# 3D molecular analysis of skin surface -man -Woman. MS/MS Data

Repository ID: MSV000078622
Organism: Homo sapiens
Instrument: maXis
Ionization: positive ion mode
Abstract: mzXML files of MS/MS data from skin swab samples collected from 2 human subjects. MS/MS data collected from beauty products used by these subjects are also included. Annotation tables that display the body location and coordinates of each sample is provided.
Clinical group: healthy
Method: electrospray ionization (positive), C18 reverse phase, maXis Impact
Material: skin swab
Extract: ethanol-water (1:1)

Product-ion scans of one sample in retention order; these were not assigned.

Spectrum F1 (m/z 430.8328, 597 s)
mz <- c(90.9797, 92.9816, 205.9335, 211.0074, 218.9992, 220.1374, 225.7829, 226.9542, 227.9740, 239.1311, 273.0696, 281.9603, 292.9282, 294.9387, 325.1181, 334.2849, 361.1136, 362.9266, 363.9229, 389.1424, 429.2628, 429.3112)
intensity <- c(89, 89, 87, 120, 96, 93, 91, 1000, 87, 122, 91, 89, 82, 329, 107, 133, 100, 507, 111, 111, 135, 122)

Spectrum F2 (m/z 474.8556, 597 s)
mz <- c(121.0134, 133.0013, 134.0268, 135.0083, 226.9498, 270.9792, 271.9803, 273.9384, 278.0212, 303.1448, 310.0018, 338.9600, 377.1996, 404.9270, 406.9510, 406.9839, 407.9600, 458.9601, 459.2799, 473.2250, 473.2778, 473.3365)
intensity <- c(250, 228, 212, 446, 239, 1000, 179, 223, 185, 125, 223, 245, 212, 152, 500, 293, 239, 326, 185, 255, 234, 587)

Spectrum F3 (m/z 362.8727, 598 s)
mz <- c(90.9815, 158.9635, 159.9686, 160.0693, 219.2699, 226.9521, 227.2891, 227.9526, 228.2261, 228.9602, 270.9753, 273.0199, 278.2531, 287.1428, 294.9423, 296.9433, 305.1538, 359.8983, 360.1701, 360.3212, 361.1526, 361.2382)
intensity <- c(157, 417, 103, 157, 125, 1000, 103, 119, 77, 128, 77, 128, 147, 119, 96, 119, 96, 74, 115, 151, 106, 212)

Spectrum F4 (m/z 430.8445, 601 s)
mz <- c(122.8680, 158.9623, 190.0628, 226.9545, 253.0969, 301.0142, 361.1758, 362.9365, 364.8802, 429.1242, 429.1655, 429.3128)
intensity <- c(250, 389, 190, 1000, 125, 60, 148, 102, 102, 171, 153, 338)

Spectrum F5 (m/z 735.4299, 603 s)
mz <- c(161.0350, 220.0249, 286.9540, 446.8813, 455.0584, 476.0535, 481.6622, 522.0070, 552.4693, 577.8198, 597.0636, 692.4807, 699.4576, 729.7514, 731.5480, 733.0742, 733.5031, 733.5569)
intensity <- c(708, 896, 938, 833, 1000, 812, 542, 563, 604, 896, 625, 875, 688, 812, 563, 584, 521, 729)

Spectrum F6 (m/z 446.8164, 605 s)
mz <- c(150.9433, 226.9480, 242.9289, 310.9164, 310.9585, 381.2991, 396.1567, 404.2619, 411.3628, 444.2977, 445.2000, 445.2756)
intensity <- c(44, 1000, 341, 148, 237, 348, 44, 281, 296, 163, 230, 193)

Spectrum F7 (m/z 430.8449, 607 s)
mz <- c(91.0746, 107.9728, 128.9183, 158.9682, 191.2113, 193.7678, 196.7878, 226.9535, 227.8027, 227.9541, 228.9590, 229.0418, 229.0990, 229.1201, 294.9478, 301.0072, 310.3731, 362.9516, 363.0692, 428.2301, 429.2335)
intensity <- c(88, 133, 110, 416, 130, 146, 104, 1000, 75, 130, 156, 117, 65, 36, 133, 136, 81, 162, 104, 120, 195)

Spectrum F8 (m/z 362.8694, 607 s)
mz <- c(158.9663, 158.9912, 226.9511, 226.9984, 227.9649, 241.0891, 268.3059, 271.9493, 291.1223, 300.1516, 343.0702, 354.8651, 360.3367, 361.1039, 361.1506, 361.1985, 361.2325)
intensity <- c(1000, 328, 836, 336, 261, 291, 216, 254, 119, 321, 246, 45, 149, 284, 448, 276, 291)
